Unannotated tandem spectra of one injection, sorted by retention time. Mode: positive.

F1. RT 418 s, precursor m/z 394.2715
51.999:53 61.076:39 96.943:45 153.057:50 394.271:999

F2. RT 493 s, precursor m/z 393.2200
76.987:38 80.948:43 175.101:38 307.134:78 308.078:34 309.151:199 311.166:63 327.162:162 329.177:999 330.181:89 331.987:41 347.188:384

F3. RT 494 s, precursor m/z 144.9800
62.929:198 103.956:131 121.966:999 144.983:27

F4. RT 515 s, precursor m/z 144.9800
62.929:158 103.956:125 120.965:24 121.966:999 144.982:46

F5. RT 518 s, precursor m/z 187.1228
53.038:21 71.021:28 83.086:40 88.022:289 122.965:312 187.123:999

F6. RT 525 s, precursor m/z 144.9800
62.929:198 103.955:115 120.965:24 121.966:999 144.982:36

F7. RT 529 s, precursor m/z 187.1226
83.086:24 88.022:192 114.917:22 116.107:19 122.964:196 145.980:71 187.123:999

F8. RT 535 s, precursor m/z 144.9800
62.929:195 103.956:139 120.965:31 121.966:999 144.982:44

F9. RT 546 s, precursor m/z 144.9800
62.929:203 103.955:133 120.965:44 121.966:999 144.982:32

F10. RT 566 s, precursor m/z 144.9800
62.929:199 103.956:112 120.965:22 121.966:999 144.982:36

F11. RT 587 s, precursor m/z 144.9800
62.929:185 103.956:110 120.965:38 121.966:999 144.982:40

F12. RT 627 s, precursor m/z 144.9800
62.929:197 103.956:127 120.965:56 121.966:999 144.983:50

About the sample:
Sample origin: Rattus norvegicus
MS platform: Q Exactive
Method: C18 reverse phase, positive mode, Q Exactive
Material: cecum
Setting: site MI
Extract: 50% MeOH
Title: CMI - SEED - Cecum Metabolomics
Accession: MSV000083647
